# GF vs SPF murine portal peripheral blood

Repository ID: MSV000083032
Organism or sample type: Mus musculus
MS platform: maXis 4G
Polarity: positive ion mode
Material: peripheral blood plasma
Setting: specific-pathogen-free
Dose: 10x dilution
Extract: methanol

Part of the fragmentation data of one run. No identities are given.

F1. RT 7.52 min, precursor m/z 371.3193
M/Z = 107.0509,111.0428,129.0546,130.9984,134.0347,147.0679,177.0179,181.0889,191.8998,220.0204,221.1984,222.8832,225.0449,240.9309,242.1803,253.9830,265.0351,268.2647,277.0119,281.2529,283.8181,294.9815,298.9673,305.2223,306.9044,319.1763,325.2445,369.2884
intensity = 0.129,0.267,1.000,0.154,0.154,0.650,0.150,0.167,0.162,0.175,0.200,0.125,0.150,0.167,0.150,0.142,0.167,0.308,0.183,0.154,0.167,0.133,0.167,0.179,0.129,0.133,0.150,0.158

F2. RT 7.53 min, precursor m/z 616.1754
M/Z = 131.0021,204.9736,221.1398,227.9259,228.9072,243.9352,246.9237,247.9335,254.9308,269.9360,290.9374,413.9809,471.8856,498.1485,499.1549,510.0129,510.1381,512.1405,526.1440,528.1573,540.0007,554.1344,557.1583,558.0211,572.1464,573.1497,614.1691,616.1765
intensity = 0.120,0.120,0.125,0.127,0.155,0.170,0.193,0.170,0.180,0.135,0.142,0.245,0.117,0.868,0.213,0.137,0.240,0.127,0.165,0.218,0.130,0.223,0.385,0.132,0.350,0.162,0.298,1.000

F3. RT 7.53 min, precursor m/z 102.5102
M/Z = 79.0198,88.0243,89.0274,91.9972,97.0290
intensity = 0.614,1.000,0.126,0.030,0.630

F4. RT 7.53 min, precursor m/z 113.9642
M/Z = 81.9982,82.9961,84.9619,86.9363,90.9521,91.0024,92.0006,93.0226,97.0674,98.9786,100.0058,100.9444,100.9756,101.0054,101.9446,109.0099,113.9639
intensity = 0.168,0.193,0.096,0.089,0.286,1.000,0.896,0.104,0.146,0.125,0.396,0.125,0.118,0.121,0.132,0.121,0.943

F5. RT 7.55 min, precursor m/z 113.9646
M/Z = 80.9917,81.9981,82.9517,82.9950,83.0667,90.9484,91.0029,92.0004,99.0079,100.0084,100.0277,100.9449,101.0040,102.0090,102.9165,103.9464,104.9568,108.9634,113.9636
intensity = 0.058,0.192,0.070,0.046,0.093,0.147,0.310,0.299,0.043,0.192,0.058,0.045,0.055,0.041,0.045,0.038,0.050,0.022,1.000

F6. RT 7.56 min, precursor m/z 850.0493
M/Z = 123.0598,139.9937,177.1151,206.9717,212.9131,216.0883,216.9776,236.9545,341.9749,350.9704,359.9456,367.3324,391.8447,430.9341,431.9471,437.1922,438.1996,490.8084,531.1376,555.0134,694.0024,712.7243,733.9544,761.6539,808.0023,809.0020,847.4968,848.0046
intensity = 0.089,0.151,0.091,0.089,0.105,0.094,0.087,0.131,0.105,0.100,0.165,0.102,0.089,0.102,0.096,0.539,0.183,0.149,0.107,0.096,0.096,0.089,0.100,0.089,1.000,0.165,0.138,0.105

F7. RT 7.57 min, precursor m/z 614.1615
M/Z = 102.0680,177.1180,193.1630,221.1345,321.1724,375.2021,385.4283,431.8421,437.1939,482.1129,483.1252,497.1444,498.1415,499.1437,511.1564,513.1315,516.2709,526.1515,527.1547,528.1690,534.9485,557.1598,558.1616,559.1771,572.1464,572.2042,572.8221,573.1475
intensity = 0.307,0.270,0.263,0.372,0.401,0.292,0.270,0.343,0.569,0.467,0.292,0.321,0.613,0.591,0.453,0.285,0.270,0.401,0.876,0.606,0.445,0.934,0.438,0.321,1.000,0.299,0.336,0.971

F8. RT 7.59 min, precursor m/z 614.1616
M/Z = 99.0812,245.0679,246.9345,251.9259,305.0826,348.9707,401.0194,406.7755,481.1266,483.3094,485.1402,496.0966,496.1334,497.1483,498.1432,500.9514,513.1369,527.1477,528.1714,553.3537,554.1442,557.1526,572.1425,573.0904,573.1569,578.3965,586.1575,614.1667
intensity = 0.151,0.197,0.186,0.174,0.201,0.159,0.189,0.174,0.224,0.159,0.186,0.170,0.170,0.205,0.451,0.193,0.174,0.193,0.261,0.193,0.345,0.508,0.580,0.159,0.235,0.246,0.193,1.000

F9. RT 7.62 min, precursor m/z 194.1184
M/Z = 85.0652,89.1271,97.9385,99.9850,107.9602,108.9621,109.9583,122.9673,128.0598,133.9693,134.9778,135.0448,146.9709,149.0132,151.9498,152.9444,153.9540,160.9906,164.9884,168.0685,169.9618,170.9784,171.9631,172.9759,174.9810,177.1651,186.9560,194.1166
intensity = 0.088,0.108,0.063,0.121,0.188,0.188,0.060,0.070,0.111,0.090,0.070,0.372,0.158,0.113,0.126,0.131,0.058,0.133,0.103,0.083,0.435,0.063,0.098,0.070,0.080,0.075,0.083,1.000

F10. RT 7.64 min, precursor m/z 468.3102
M/Z = 103.0748,104.1098,156.9946,164.9265,173.0958,184.0712,185.0789,195.1002,251.8975,301.1382,315.9568,318.1996,334.9809,355.9294,362.9163,368.8828,379.0307,388.2413,390.0123,393.9610,395.8944,411.1294,412.8795,424.1905,441.2127,450.3023,466.1968,468.3053
intensity = 0.072,0.218,0.059,0.067,0.072,0.529,0.099,0.072,0.076,0.067,0.067,0.065,0.065,0.077,0.067,0.106,0.061,0.068,0.067,0.074,0.110,0.070,0.065,0.068,0.061,0.112,0.106,1.000

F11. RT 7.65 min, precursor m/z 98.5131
M/Z = 76.9994,78.0012,78.9995,82.9966,86.0059,87.0047,88.0239,90.9493,93.0012,96.0096,97.0059
intensity = 0.121,0.240,0.098,0.119,0.103,1.000,0.085,0.096,0.088,0.990,0.031

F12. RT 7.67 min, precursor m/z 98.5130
M/Z = 77.9982,83.9994,86.0059,87.0062,95.0127,96.0101
intensity = 0.071,0.095,0.136,1.000,0.060,0.544

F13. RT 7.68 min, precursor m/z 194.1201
M/Z = 90.9466,94.0782,107.9617,109.1070,109.9587,113.0595,113.9678,116.9678,123.0427,125.9697,126.9938,133.0839,134.9585,135.0433,138.9081,148.9910,150.9884,151.9287,151.9533,155.9766,161.9931,162.0628,169.9637,171.9597,172.9799,184.9882,188.9595,194.1210
intensity = 0.070,0.124,0.192,0.105,0.150,0.047,0.047,0.094,0.124,0.070,0.073,0.094,0.136,0.166,0.077,0.199,0.101,0.068,0.227,0.075,0.084,0.096,0.075,0.119,0.080,0.049,0.068,1.000

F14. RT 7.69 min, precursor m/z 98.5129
M/Z = 77.9996,79.9431,80.9719,87.0051,88.0060,96.0102
intensity = 0.626,0.074,0.154,0.994,0.231,1.000

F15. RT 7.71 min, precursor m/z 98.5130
M/Z = 77.9976,87.0055,87.9977,88.0246,96.0093,97.0003
intensity = 0.306,0.834,0.114,0.135,1.000,0.137

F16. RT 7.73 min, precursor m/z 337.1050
M/Z = 80.9508,83.0209,133.9335,136.0463,165.0560,186.9858,187.0260,191.1898,200.8447,209.1106,236.8791,240.1129,249.1858,262.7988,263.0066,271.9066,274.8311,277.2127,278.8608,294.9016,312.7991,321.0379,323.3130,323.9249,324.9420,327.0032,335.1440,337.1087
intensity = 0.065,0.053,0.072,0.051,0.050,0.059,0.061,0.054,0.057,0.067,0.051,0.065,0.053,0.069,0.059,0.073,0.051,0.053,0.065,0.061,0.057,0.077,0.053,0.053,0.051,0.051,0.088,1.000

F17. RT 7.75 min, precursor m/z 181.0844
M/Z = 97.0672,97.9708,98.8954,107.9609,108.9630,112.9592,113.9622,119.9515,121.0739,123.0533,123.0818,134.9317,139.9253,140.9405,141.9618,147.0795,148.9773,151.0531,157.9731,159.0688,159.9732,163.9857,164.0388,164.0836,165.0334,175.9908,178.9763,181.0859
intensity = 0.110,0.482,0.177,0.103,0.136,0.118,0.154,0.136,0.114,0.103,0.195,0.393,0.316,0.143,0.541,0.191,0.118,0.298,0.114,0.114,1.000,0.107,0.114,0.107,0.103,0.110,0.129,0.930

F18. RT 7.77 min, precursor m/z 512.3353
M/Z = 80.9481,104.1069,125.0021,137.0573,184.0752,191.0652,194.9977,206.9658,223.0463,223.1256,280.0559,282.0665,297.9925,337.2755,345.0219,349.1286,353.1552,381.0046,391.0084,402.1941,408.0883,412.0871,443.0089,461.8590,465.0446,481.3015,497.8356,512.3342
intensity = 0.063,0.328,0.064,0.052,0.587,0.060,0.092,0.057,0.063,0.054,0.066,0.060,0.069,0.055,0.054,0.101,0.067,0.064,0.061,0.060,0.064,0.083,0.067,0.067,0.051,0.069,0.057,1.000

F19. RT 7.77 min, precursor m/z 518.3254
M/Z = 86.0984,99.0788,125.0012,137.0573,139.1110,153.0248,173.8878,177.1066,184.0742,200.9796,205.0202,213.0735,227.0935,244.8627,257.0413,273.0221,275.9525,284.9955,321.9771,335.7914,350.1346,407.0075,410.7527,431.8338,458.8008,498.4936,515.3392,518.3220
intensity = 0.152,0.181,0.165,0.203,0.152,0.156,0.152,0.215,0.861,0.152,0.198,0.156,0.152,0.160,0.177,0.177,0.152,0.321,0.169,0.198,0.165,0.156,0.156,0.152,0.156,0.160,0.215,1.000

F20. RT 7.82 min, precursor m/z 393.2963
M/Z = 91.0559,136.9289,140.0682,151.0941,157.9594,174.9556,179.0640,199.0051,202.9496,217.9270,231.1259,233.0717,246.9286,248.9183,250.8727,254.9333,259.0558,260.9918,261.0629,263.9263,276.0288,276.9385,282.9829,287.9662,332.9730,333.0929,379.3140,393.2967
intensity = 0.084,0.073,0.071,0.073,0.124,0.086,0.073,0.089,0.071,0.073,0.076,0.127,0.089,0.068,0.096,0.071,0.096,0.071,0.084,0.071,0.124,0.081,0.109,0.089,0.086,0.101,0.119,1.000

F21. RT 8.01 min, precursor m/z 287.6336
M/Z = 84.9602,96.0908,104.1093,125.0003,131.9596,160.9044,164.1129,164.9847,168.9704,174.0333,180.9135,181.9372,184.0736,188.9260,191.9263,209.0788,214.9420,229.0426,237.9926,240.0993,240.8990,241.1034,248.9378,255.0693,256.0123,272.0108,274.0163,281.0894
intensity = 0.189,0.198,0.162,0.279,0.225,0.149,0.216,0.162,0.216,0.144,0.149,0.162,0.225,0.144,0.225,0.149,0.288,0.167,0.369,1.000,0.144,0.153,0.162,0.149,0.239,0.189,0.212,0.144

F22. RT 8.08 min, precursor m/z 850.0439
M/Z = 82.9465,117.0580,173.0834,228.9724,234.9095,240.8893,244.9283,245.1015,245.9409,251.1065,258.0953,259.9058,304.9286,317.9332,326.8477,368.0097,375.1343,382.0484,434.1771,496.5183,505.1770,675.9839,722.5464,747.6241,808.0002,808.9996,809.9992,850.0330
intensity = 0.062,0.066,0.076,0.067,0.090,0.083,0.061,0.062,0.069,0.081,0.064,0.061,0.061,0.080,0.071,0.081,0.092,0.059,0.088,0.064,0.062,0.076,0.074,0.073,1.000,0.107,0.071,0.208

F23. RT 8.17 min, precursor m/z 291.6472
M/Z = 82.0263,86.0965,95.0836,104.1099,105.0707,117.0717,118.9193,131.0037,131.0365,150.9000,158.0354,162.9439,174.0191,180.9577,184.0789,193.0434,198.9657,209.0085,209.9817,210.0135,210.9469,217.1008,226.0307,234.0461,237.1348,240.1014,255.0024,277.0804
intensity = 0.291,0.418,0.300,1.000,0.436,0.382,0.291,0.446,0.345,0.309,0.418,0.382,0.354,0.455,0.582,0.300,0.609,0.364,0.318,0.291,0.300,0.409,0.391,0.309,0.327,0.764,0.418,0.391

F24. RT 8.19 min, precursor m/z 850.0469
M/Z = 86.0971,185.9504,249.8985,250.9168,250.9801,261.0714,296.9708,326.9677,334.1059,391.8236,412.9540,414.0306,478.3254,552.6933,555.6764,577.6827,657.9474,675.9711,694.9729,698.5459,730.1219,782.9712,808.0018,808.0733,809.0035,809.9962,818.0622,850.0468
intensity = 0.087,0.144,0.138,0.090,0.087,0.087,0.087,0.090,0.079,0.094,0.094,0.079,0.096,0.079,0.085,0.076,0.087,0.229,0.083,0.087,0.079,0.085,1.000,0.177,0.234,0.087,0.079,0.092

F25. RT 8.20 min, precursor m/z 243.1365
M/Z = 85.0635,123.0792,134.8815,156.0427,157.0135,171.0798,179.0005,186.0704,187.1357,201.1856,202.9758,203.9281,221.8710,222.8065,223.1633,230.8681,233.0493,239.8515,241.1347,243.1382
intensity = 0.154,0.116,0.082,0.127,0.131,0.165,0.041,0.150,0.139,0.094,0.097,0.109,0.112,0.146,0.135,0.120,0.165,0.124,0.165,1.000

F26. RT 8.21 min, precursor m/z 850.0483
M/Z = 104.1100,105.1132,133.9710,145.9403,149.0124,175.9933,184.0725,238.9577,291.0199,305.9842,357.1552,405.1315,418.8415,437.1970,453.1487,487.1421,492.1989,506.1808,575.8233,613.4152,620.6373,655.9625,693.9899,697.9691,769.7715,808.0027,809.0092,850.0569
intensity = 0.258,0.094,0.073,0.105,0.096,0.076,0.105,0.084,0.069,0.069,0.073,0.069,0.082,0.075,0.101,0.071,0.071,0.078,0.076,0.098,0.080,0.073,0.071,0.080,0.073,1.000,0.161,0.155

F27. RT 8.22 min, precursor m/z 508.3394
M/Z = 86.0987,104.1090,123.1182,125.0021,146.9837,157.0135,165.0927,166.0631,182.0401,184.0733,205.0408,225.1178,250.0472,273.0589,273.9357,280.8780,284.1350,288.9896,312.0977,315.1035,357.4231,370.1411,410.6700,434.0970,443.0063,458.7248,467.2598,508.3378
intensity = 0.061,0.308,0.035,0.092,0.056,0.040,0.051,0.091,0.038,1.000,0.039,0.053,0.053,0.041,0.044,0.043,0.047,0.044,0.037,0.035,0.045,0.041,0.036,0.039,0.054,0.041,0.043,0.941

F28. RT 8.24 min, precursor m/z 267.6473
M/Z = 83.0864,118.9229,125.0009,131.0025,139.0374,149.0108,153.8626,156.9689,168.0234,181.0271,182.0168,184.0726,211.0069,212.1452,219.8561,221.8526,221.9600,223.8530,231.8481,231.9820,233.0427,233.1553,240.1010,242.8808,244.8702,245.0156,254.8653,264.1076
intensity = 0.193,0.278,0.147,0.151,0.084,0.122,0.080,0.084,0.089,0.162,0.104,0.524,0.080,0.151,0.113,0.318,0.080,0.100,0.111,0.124,0.120,0.089,1.000,0.080,0.144,0.084,0.080,0.098

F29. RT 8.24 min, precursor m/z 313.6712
M/Z = 84.9624,131.0083,141.1292,149.0590,158.9041,166.9776,176.0719,177.0095,181.0217,184.0778,192.9456,202.9604,212.0109,223.0363,226.0399,239.0295,239.2348,240.1036,241.0986,268.1432,271.9845,274.2302,275.1250,292.1481,293.2077,295.1883,297.2369,313.6744
intensity = 0.147,0.300,0.173,0.223,0.147,0.188,0.203,0.244,0.310,0.310,0.142,0.147,0.152,0.147,0.223,0.137,0.188,0.340,0.132,0.203,0.208,0.167,0.162,0.147,0.142,0.427,0.183,1.000

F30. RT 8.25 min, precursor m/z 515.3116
M/Z = 86.0989,96.0899,104.1112,117.0148,124.9977,146.9815,151.0327,184.0733,204.9383,223.0413,235.9663,244.8737,257.9627,269.0201,285.0579,313.2727,351.0508,353.1003,359.1722,368.0864,379.8840,404.0991,414.7230,434.7430,436.9211,459.2433,512.6011,515.3177
intensity = 0.265,0.140,0.174,0.148,0.155,1.000,0.170,0.731,0.201,0.148,0.151,0.193,0.155,0.140,0.186,0.599,0.186,0.227,0.155,0.151,0.151,0.163,0.148,0.148,0.178,0.500,0.163,0.417

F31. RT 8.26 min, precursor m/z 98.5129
M/Z = 79.0017,86.0050,87.0043,90.9474,96.0104,97.0075
intensity = 0.199,0.199,0.843,0.182,1.000,0.301

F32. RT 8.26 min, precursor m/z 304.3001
M/Z = 92.0530,99.0462,107.0895,125.9845,128.9322,134.1048,149.0111,158.8763,160.0278,170.8664,174.9674,189.0414,194.1242,194.9361,196.9554,212.2386,213.2453,217.0041,224.9906,226.0382,228.9624,241.8553,253.0297,257.8770,258.8829,268.8777,302.3088,304.2976
intensity = 0.096,0.112,0.057,0.064,0.073,0.094,0.078,0.101,0.064,0.064,0.062,0.073,0.078,0.060,0.076,0.232,0.126,0.110,0.092,0.092,0.108,0.060,0.085,0.096,0.067,0.073,0.060,1.000

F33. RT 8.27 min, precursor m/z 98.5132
M/Z = 82.9984,87.0071,88.0059,88.0228,90.9480,95.0095,96.0098
intensity = 0.203,1.000,0.271,0.186,0.181,0.491,0.836

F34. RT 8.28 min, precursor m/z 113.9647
M/Z = 80.9969,81.9971,82.9052,82.9941,83.0795,88.9523,90.0051,90.9533,91.0015,91.9997,98.0168,100.0086,101.0064,101.9416,102.0044,102.9207,103.0093,104.0049,104.9984,108.9583,110.0093,113.9660
intensity = 0.092,0.323,0.100,0.114,0.100,0.067,0.164,0.309,0.507,0.582,0.036,0.390,0.078,0.120,0.109,0.042,0.103,0.078,0.086,0.078,0.117,1.000

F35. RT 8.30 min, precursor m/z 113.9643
M/Z = 80.9944,81.9970,82.9957,86.9978,89.9992,90.9482,91.0021,92.0019,96.0436,97.9910,99.0070,100.0083,100.9480,101.1256,107.9395,108.0116,109.0122,110.0203,113.9635
intensity = 0.153,0.074,0.063,0.091,0.048,0.237,0.806,0.227,0.068,0.059,0.092,0.270,0.043,0.068,0.043,0.076,0.083,0.083,1.000

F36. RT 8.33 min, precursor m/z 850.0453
M/Z = 104.1139,228.9809,236.9583,246.9182,247.9292,257.0116,278.1371,296.0337,316.8622,403.9706,414.1262,451.2023,453.9512,460.9886,485.0070,488.9462,522.8775,537.1862,543.9593,623.5974,675.2073,675.9788,685.1760,808.0015,808.9228,809.0072,848.0463,850.0533
intensity = 0.086,0.088,0.144,0.104,0.088,0.124,0.091,0.096,0.088,0.088,0.091,0.093,0.099,0.093,0.104,0.088,0.096,0.096,0.109,0.093,0.091,0.172,0.106,1.000,0.096,0.369,0.099,0.381

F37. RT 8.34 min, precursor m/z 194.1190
M/Z = 89.0636,107.9578,108.9598,109.9612,112.0291,121.0295,133.9731,134.8760,135.0456,138.0643,149.0083,151.9392,152.9537,153.9487,154.9630,157.0125,162.0440,162.0748,164.0921,166.0181,167.0258,167.0703,168.9472,171.9600,172.9778,177.1265,179.9778,194.1180
intensity = 0.156,0.508,0.134,0.237,0.061,0.202,0.156,0.092,0.160,0.126,0.126,0.191,0.107,0.317,0.160,0.176,0.183,0.168,0.179,0.164,0.202,0.176,0.084,0.206,0.088,0.107,0.218,1.000

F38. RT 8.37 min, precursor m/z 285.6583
M/Z = 104.1098,112.9911,118.9213,124.9998,131.0044,136.9311,151.9162,162.9465,163.0091,166.0621,172.9529,180.9563,181.9650,184.0754,197.0801,198.9648,200.1975,210.9619,235.9354,243.1418,247.1168,258.0393,258.8449,262.0430,263.2878,267.7798,276.8282,277.1490
intensity = 0.490,0.392,0.575,0.307,0.109,0.254,0.097,0.230,0.136,0.097,0.301,0.130,0.106,1.000,0.097,0.103,0.109,0.097,0.124,0.100,0.109,0.100,0.133,0.150,0.118,0.171,0.330,0.209

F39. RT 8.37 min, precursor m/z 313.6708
M/Z = 104.1065,112.9912,125.0043,131.0023,150.0656,158.0417,162.9496,167.0477,178.0502,180.9569,181.0281,184.0740,192.9578,210.9669,214.9414,237.9965,238.9898,240.0990,252.9522,254.9962,256.0027,268.1469,277.0981,277.1561,286.1582,293.1488,297.1679,313.6707
intensity = 0.330,0.261,0.203,0.175,0.136,0.100,0.292,0.106,0.102,0.127,0.102,0.729,0.250,0.167,0.140,0.100,0.098,0.165,0.115,0.104,0.443,0.142,0.109,0.948,0.363,0.278,0.230,1.000

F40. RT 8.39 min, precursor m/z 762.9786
M/Z = 86.0981,104.1075,105.1120,124.9988,162.9463,184.0729,185.0772,240.0986,252.0430,278.9358,313.2703,334.9638,459.2511,478.2560,478.3282,485.7721,496.3393,515.8138,518.3229,519.3179,534.2877,536.9885,555.1917,722.0172,726.4066,759.5779,760.5771,762.9760
intensity = 0.074,1.000,0.051,0.056,0.066,0.605,0.137,0.064,0.056,0.060,0.058,0.071,0.211,0.064,0.173,0.081,0.145,0.092,0.247,0.098,0.058,0.046,0.047,0.050,0.056,0.113,0.112,0.607

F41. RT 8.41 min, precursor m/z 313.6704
M/Z = 124.0834,131.0012,135.1190,149.0125,184.0751,186.9698,188.8249,189.1123,210.9708,223.0645,228.9813,240.0991,252.9566,253.2542,267.8619,268.1046,268.1567,273.0059,274.0094,277.0979,277.1556,279.2358,282.0317,286.1477,286.1619,293.1783,297.1269,313.6721
intensity = 0.215,0.416,0.172,0.488,0.703,0.182,0.172,0.206,0.215,0.278,0.349,0.278,0.191,0.206,0.211,0.282,0.177,0.172,0.177,0.211,0.880,0.206,0.196,0.196,0.239,0.254,0.220,1.000

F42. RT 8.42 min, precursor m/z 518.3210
M/Z = 86.0998,104.1083,105.1122,125.0005,146.9810,163.0177,178.9198,184.0742,185.0002,194.9412,198.9728,204.0045,215.0533,260.9975,313.2740,314.2816,315.0259,328.0918,349.1499,370.8487,459.2479,460.2523,461.2563,478.2596,515.3096,515.8160,516.3295,518.3208
intensity = 0.033,0.430,0.082,0.157,0.074,0.027,0.030,1.000,0.028,0.029,0.031,0.036,0.035,0.031,0.182,0.033,0.030,0.031,0.031,0.031,0.357,0.138,0.038,0.041,0.155,0.056,0.041,0.684

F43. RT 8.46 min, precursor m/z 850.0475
M/Z = 87.0431,154.9808,184.0649,245.9311,272.0272,280.1198,286.0101,299.9214,327.1793,335.1078,339.8098,402.7361,424.9483,429.9585,431.9460,438.8745,446.0117,481.0014,622.0450,660.9794,676.9979,689.0389,773.5790,776.1873,807.9993,809.0004,843.1778,850.0425
intensity = 0.048,0.044,0.091,0.042,0.047,0.049,0.041,0.048,0.046,0.047,0.053,0.051,0.049,0.079,0.059,0.044,0.047,0.046,0.047,0.042,0.051,0.042,0.043,0.056,1.000,0.142,0.049,0.111

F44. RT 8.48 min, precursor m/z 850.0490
M/Z = 80.9481,146.9781,162.9436,182.9044,184.0727,226.9131,228.9092,308.0535,319.9376,320.9333,322.9305,325.1187,384.2635,431.9512,436.8853,463.2047,471.9751,481.9592,531.7574,629.0321,664.4326,675.9890,686.5334,695.9893,703.6279,807.9987,809.0097,850.0412
intensity = 0.052,0.069,0.058,0.048,0.111,0.057,0.082,0.058,0.077,0.054,0.054,0.066,0.070,0.066,0.066,0.058,0.052,0.058,0.052,0.054,0.055,0.069,0.051,0.067,0.051,1.000,0.160,0.173

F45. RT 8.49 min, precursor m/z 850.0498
M/Z = 150.1380,151.9908,184.0717,188.0647,207.0950,211.0939,228.9107,232.9203,247.9300,252.8124,254.8454,266.9264,319.9319,322.2042,337.2169,338.8170,369.9587,419.7548,424.9034,431.9453,446.8794,586.1075,613.0726,639.8965,672.1033,808.0000,808.9966,850.0494
intensity = 0.070,0.062,0.107,0.068,0.060,0.072,0.093,0.063,0.088,0.082,0.073,0.060,0.062,0.080,0.063,0.060,0.065,0.067,0.060,0.102,0.062,0.072,0.093,0.060,0.067,1.000,0.263,0.308

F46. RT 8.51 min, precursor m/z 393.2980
M/Z = 149.0224,149.0463,165.0211,167.0646,182.9768,183.0037,183.0351,184.0770,209.0793,214.0315,223.0472,274.8875,289.0897,292.1186,298.8905,305.1707,309.0403,313.1347,321.1290,323.0872,333.3098,341.1366,350.2178,359.0480,359.9192,364.7424,379.3293,393.2990
intensity = 0.121,0.087,0.089,0.087,0.078,0.100,0.083,0.065,0.074,0.087,0.085,0.091,0.114,0.071,0.109,0.071,0.078,0.085,0.085,0.089,0.074,0.076,0.076,0.083,0.094,0.076,0.085,1.000

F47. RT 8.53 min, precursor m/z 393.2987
M/Z = 103.0383,120.9957,123.0814,129.9973,132.1037,155.0111,157.0863,169.0334,197.0844,203.0213,213.0482,244.9370,252.9123,259.0279,262.1450,266.8437,275.9591,280.8942,293.1650,304.9416,320.9496,330.8509,333.0139,345.6745,351.0644,381.2009,391.2746,393.2959
intensity = 0.053,0.051,0.064,0.050,0.050,0.058,0.055,0.050,0.067,0.064,0.053,0.051,0.050,0.051,0.055,0.063,0.075,0.050,0.063,0.066,0.059,0.058,0.059,0.064,0.072,0.059,0.059,1.000

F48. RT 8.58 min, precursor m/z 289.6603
M/Z = 97.1017,104.1088,121.0156,149.1323,152.9003,156.9593,159.9554,166.0666,167.0471,168.0384,170.0287,170.9169,174.0308,179.9231,180.9265,184.0729,196.9328,197.0762,197.9332,203.1044,223.1189,237.9906,240.0929,252.9540,256.0037,272.9995,274.0148,280.1334
intensity = 0.335,0.288,0.347,0.523,0.271,0.247,0.235,0.288,0.259,0.371,0.306,0.271,0.276,0.218,0.235,0.541,0.641,0.235,0.300,0.271,0.288,0.359,0.376,0.771,1.000,0.259,0.794,0.335

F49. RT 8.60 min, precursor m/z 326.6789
M/Z = 99.0386,104.1100,135.1167,137.0617,139.0348,163.9537,167.0408,184.0828,197.0829,198.9664,200.8605,213.0377,221.0947,231.0770,240.0414,257.9949,263.0222,280.7802,281.0156,290.1689,291.1581,296.2928,307.2398,308.9225,313.0070,314.1353,321.2151,325.1570
intensity = 0.508,0.524,0.558,0.721,0.688,0.443,0.508,1.000,0.738,0.443,0.558,0.705,0.524,0.426,0.639,0.524,0.443,0.606,0.606,0.738,0.738,0.492,0.524,0.459,0.606,0.443,0.606,0.836

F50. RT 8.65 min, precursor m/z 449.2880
M/Z = 86.0989,156.0780,185.1259,190.0584,201.0838,207.0968,210.9698,213.0070,214.9823,230.0430,232.8631,266.0247,276.9771,288.8895,317.1880,330.9570,338.2139,355.8277,368.9013,372.8815,388.2208,395.3807,402.1353,403.0370,409.1591,411.1943,413.2910,449.2875
intensity = 0.053,0.069,0.048,0.059,0.103,0.059,0.056,0.072,0.077,0.079,0.061,0.061,0.049,0.048,0.054,0.051,0.054,0.082,0.051,0.059,0.053,0.059,0.053,0.077,0.061,0.051,0.059,1.000

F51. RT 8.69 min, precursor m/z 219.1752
M/Z = 105.0694,113.0268,114.0144,131.0046,137.9218,158.9311,161.1298,167.0259,174.1073,177.0089,186.1440,196.0021,197.1347,198.1167,201.1352,203.0587,203.1416,204.1455,204.9404,206.9162,209.1157,212.9504,219.1761
intensity = 0.044,0.047,0.047,0.054,0.053,0.045,0.030,0.041,0.040,0.203,0.030,0.037,0.051,0.046,0.054,0.050,0.059,0.035,0.053,0.056,0.047,0.062,1.000
